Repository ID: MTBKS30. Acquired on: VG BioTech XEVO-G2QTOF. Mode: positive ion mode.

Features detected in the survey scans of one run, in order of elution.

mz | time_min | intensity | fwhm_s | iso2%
458.277 | 11.71 | 2.0e2 | 9 | -
353.206 | 11.71 | 1.9e2 | 5 | -
132.138 | 11.72 | 1.4e2 | 17 | -
541.212 | 11.72 | 1.2e2 | 7 | -
222.854 | 11.72 | 1.2e2 | 7 | -
441.264 | 11.72 | 1.2e2 | 4 | -
429.169 | 11.72 | 1.1e2 | 5 | -
225.164 | 11.73 | 2.9e2 | 6 | -
363.155 | 11.73 | 2.6e2 | 9 | -
633.446 | 11.73 | 2.3e2 | 6 | -
365.169 | 11.73 | 2.2e2 | 6 | -
429.248 | 11.73 | 2.2e2 | 5 | -
415.197 | 11.73 | 1.9e2 | 5 | -
391.289 | 11.73 | 1.7e2 | 7 | -
226.174 | 11.73 | 1.5e2 | 9 | -
809.558 | 11.73 | 1.4e2 | 6 | -
333.166 | 11.73 | 1.3e2 | 6 | -
420.322 | 11.73 | 1.3e2 | 11 | -
399.106 | 11.73 | 1.2e2 | 8 | -
351.192 | 11.74 | 4.9e2 | 6 | -
233.076 | 11.74 | 2.7e2 | 6 | -
240.160 | 11.74 | 2.4e2 | 12 | -
236.964 | 11.74 | 1.4e2 | 5 | -
353.177 | 11.74 | 1.2e2 | 6 | -
545.372 | 11.77 | 1.8e2 | 5 | -
187.126 | 11.77 | 1.7e2 | 7 | -
139.915 | 11.77 | 1.6e2 | 15 | -
189.958 | 11.77 | 1.5e2 | 5 | -
275.129 | 11.78 | 1.7e2 | 5 | -
337.198 | 11.78 | 1.1e2 | 4 | -
146.977 | 11.79 | 3.4e2 | 7 | -
142.096 | 11.79 | 1.3e2 | 15 | -
638.406 | 11.79 | 1.1e2 | 9 | -
381.162 | 11.80 | 2.2e2 | 16 | -
200.166 | 11.80 | 1.5e2 | 11 | -
129.065 | 11.80 | 1.4e2 | 8 | -
465.329 | 11.80 | 1.3e2 | 3 | -
728.158 | 11.80 | 1.1e2 | 7 | -
425.163 | 11.81 | 3.2e2 | 12 | -
354.407 | 11.81 | 2.2e2 | 17 | -
182.194 | 11.81 | 1.4e2 | 5 | -
349.176 | 11.82 | 4.2e2 | 17 | -
130.157 | 11.82 | 3.2e2 | 3 | -
140.106 | 11.82 | 1.6e2 | 16 | -
415.179 | 11.82 | 1.2e2 | 9 | -
409.167 | 11.82 | 1.2e2 | 3 | -
136.020 | 11.83 | 1.4e2 | 19 | -
409.159 | 11.83 | 1.3e2 | 6 | -
335.204 | 11.84 | 3.1e2 | 13 | -
236.960 | 11.84 | 2.2e2 | 14 | -
102.074 | 11.84 | 2.1e2 | 3 | -
226.181 | 11.84 | 2.0e2 | 10 | -
797.165 | 11.84 | 1.2e2 | 6 | -
349.184 | 11.85 | 3.4e2 | 4 | -
637.402 | 11.85 | 3.4e2 | 5 | -
207.160 | 11.85 | 2.3e2 | 4 | -
153.134 | 11.85 | 2.2e2 | 3 | -
191.961 | 11.85 | 1.4e2 | 9 | -
184.983 | 11.85 | 1.4e2 | 9 | -
721.478 | 11.85 | 1.1e2 | 6 | -
367.185 | 11.86 | 3.8e2 | 16 | -
233.080 | 11.86 | 2.9e2 | 14 | -
170.097 | 11.86 | 2.3e2 | 11 | -
234.966 | 11.86 | 2.1e2 | 6 | -
254.163 | 11.86 | 1.8e2 | 7 | -
83.059 | 11.86 | 1.1e2 | 8 | -
369.199 | 11.86 | 1.1e2 | 3 | -
240.164 | 11.87 | 2.1e2 | 9 | -
282.222 | 11.88 | 1.4e2 | 6 | -
102.071 | 11.88 | 1.4e2 | 5 | -
425.147 | 11.88 | 1.3e2 | 7 | -
289.144 | 11.91 | 4.7e2 | 14 | -
367.189 | 11.91 | 4.7e2 | 18 | -
122.924 | 11.91 | 2.3e2 | 26 | -
226.174 | 11.91 | 1.1e2 | 7 | -
422.298 | 11.92 | 1.2e2 | 8 | -
142.093 | 11.92 | 1.2e2 | 7 | -
881.606 | 11.93 | 4.7e2 | 7 | -
254.156 | 11.93 | 2.8e2 | 13 | -
504.817 | 11.93 | 2.4e2 | 4 | -
337.210 | 11.93 | 1.8e2 | 8 | -
837.567 | 11.94 | 4.8e2 | 6 | -
234.961 | 11.94 | 2.8e2 | 8 | -
527.318 | 11.94 | 1.4e2 | 8 | -
548.341 | 11.94 | 1.4e2 | 7 | -
970.680 | 11.94 | 1.2e2 | 5 | -
336.202 | 11.94 | 1.2e2 | 5 | -
504.305 | 11.95 | 4.8e2 | 6 | -
526.323 | 11.95 | 4.1e2 | 12 | -
925.625 | 11.95 | 3.1e2 | 10 | -
200.129 | 11.95 | 2.7e2 | 5 | -
184.131 | 11.95 | 2.0e2 | 12 | -
235.175 | 11.95 | 1.3e2 | 3 | -
429.165 | 11.95 | 1.2e2 | 5 | -
516.362 | 11.95 | 1.1e2 | 6 | -
749.513 | 11.96 | 4.7e2 | 6 | -
153.134 | 11.96 | 2.7e2 | 4 | -
728.612 | 11.96 | 1.2e2 | 4 | -
570.353 | 11.96 | 1.2e2 | 9 | -
525.224 | 11.98 | 2.1e2 | 8 | -
225.171 | 11.98 | 2.1e2 | 8 | -
365.168 | 11.98 | 2.0e2 | 4 | -
548.332 | 11.98 | 1.9e2 | 9 | -
381.171 | 11.98 | 1.7e2 | 19 | -
839.570 | 11.98 | 1.4e2 | 5 | -
369.193 | 11.98 | 1.2e2 | 6 | -
129.063 | 11.98 | 1.2e2 | 6 | -
88.076 | 11.98 | 1.2e2 | 20 | -
240.156 | 11.98 | 1.1e2 | 3 | -
231.100 | 11.99 | 2.9e2 | 2 | -
882.603 | 11.99 | 2.3e2 | 8 | -
354.412 | 11.99 | 2.2e2 | 7 | -
684.576 | 11.99 | 2.0e2 | 4 | -
482.295 | 11.99 | 2.0e2 | 6 | -
347.179 | 11.99 | 1.3e2 | 9 | -
749.529 | 11.99 | 3.4e2 | 6 | -
363.153 | 11.99 | 2.1e2 | 6 | -
795.553 | 11.99 | 1.6e2 | 3 | -
140.108 | 11.99 | 1.3e2 | 8 | -
515.846 | 11.99 | 1.3e2 | 7 | -
794.534 | 12.00 | 2.0e2 | 8 | -
200.160 | 12.00 | 2.0e2 | 4 | -
103.130 | 12.00 | 1.1e2 | 9 | -
189.961 | 12.00 | 1.1e2 | 6 | -
705.497 | 12.01 | 4.8e2 | 6 | -
526.812 | 12.01 | 1.7e2 | 5 | -
251.186 | 12.01 | 1.5e2 | 17 | -
661.477 | 12.02 | 4.2e2 | 4 | -
367.191 | 12.02 | 2.3e2 | 4 | -
198.148 | 12.02 | 1.8e2 | 9 | -
429.243 | 12.02 | 1.2e2 | 7 | -
565.151 | 12.05 | 2.3e2 | 6 | -
206.885 | 12.05 | 1.7e2 | 10 | -
182.192 | 12.05 | 1.6e2 | 12 | -
363.159 | 12.05 | 1.3e2 | 6 | -
661.459 | 12.06 | 4.5e2 | 5 | -
143.126 | 12.06 | 4.1e2 | 7 | -
529.386 | 12.06 | 2.6e2 | 6 | -
485.361 | 12.06 | 2.6e2 | 7 | -
184.985 | 12.06 | 2.1e2 | 12 | -
413.184 | 12.06 | 1.9e2 | 9 | -
574.422 | 12.06 | 1.3e2 | 7 | -
225.169 | 12.07 | 2.6e2 | 10 | -
254.149 | 12.07 | 2.0e2 | 4 | -
573.407 | 12.07 | 2.0e2 | 9 | -
102.090 | 12.07 | 1.2e2 | 14 | -
142.095 | 12.07 | 1.1e2 | 3 | -
441.339 | 12.08 | 3.4e2 | 4 | -
146.982 | 12.08 | 2.9e2 | 5 | -
705.478 | 12.08 | 1.6e2 | 7 | -
349.180 | 12.09 | 4.6e2 | 10 | -
234.965 | 12.09 | 4.4e2 | 6 | -
529.380 | 12.09 | 2.7e2 | 7 | -
351.198 | 12.09 | 2.6e2 | 5 | -
275.125 | 12.09 | 2.2e2 | 3 | -
467.328 | 12.11 | 3.0e2 | 4 | -
881.588 | 12.11 | 2.0e2 | 6 | -
236.144 | 12.11 | 1.8e2 | 12 | -
339.341 | 12.11 | 1.2e2 | 5 | -
335.190 | 12.12 | 2.3e2 | 3 | -
112.086 | 12.12 | 1.4e2 | 20 | -
129.111 | 12.12 | 1.1e2 | 14 | -
336.209 | 12.12 | 1.1e2 | 10 | -
184.134 | 12.13 | 1.8e2 | 3 | -
191.958 | 12.13 | 1.1e2 | 9 | -
130.159 | 12.14 | 3.6e2 | 24 | -
226.180 | 12.14 | 1.2e2 | 8 | -
354.407 | 12.15 | 2.4e2 | 13 | -
236.964 | 12.18 | 3.1e2 | 7 | -
143.121 | 12.18 | 1.9e2 | 7 | -
187.128 | 12.18 | 1.8e2 | 3 | -
142.098 | 12.18 | 1.8e2 | 9 | -
102.073 | 12.18 | 1.5e2 | 19 | -
422.295 | 12.18 | 1.3e2 | 8 | -
409.161 | 12.18 | 1.3e2 | 6 | -
200.126 | 12.19 | 2.0e2 | 6 | -
429.236 | 12.19 | 1.3e2 | 5 | -
146.985 | 12.20 | 1.1e2 | 13 | -
171.146 | 12.21 | 3.6e2 | 9 | -
425.153 | 12.21 | 2.4e2 | 3 | -
202.175 | 12.21 | 2.0e2 | 3 | -
427.164 | 12.21 | 1.8e2 | 5 | -
231.103 | 12.22 | 1.8e2 | 2 | -
428.998 | 12.22 | 1.2e2 | 3 | -
355.410 | 12.22 | 1.2e2 | 5 | -
70.066 | 12.22 | 1.1e2 | 13 | -
365.169 | 12.23 | 2.7e2 | 9 | -
351.187 | 12.23 | 2.4e2 | 4 | -
347.185 | 12.23 | 2.0e2 | 3 | -
112.088 | 12.23 | 1.7e2 | 18 | -
233.079 | 12.23 | 1.7e2 | 11 | -
189.957 | 12.23 | 1.6e2 | 4 | -
254.157 | 12.24 | 3.7e2 | 15 | -
124.083 | 12.24 | 2.8e2 | 11 | -
111.020 | 12.24 | 2.6e2 | 4 | -
170.098 | 12.24 | 1.5e2 | 3 | -
207.159 | 12.24 | 1.4e2 | 12 | -
565.146 | 12.24 | 1.3e2 | 8 | -
105.111 | 12.24 | 1.3e2 | 3 | -
363.161 | 12.24 | 1.2e2 | 4 | -
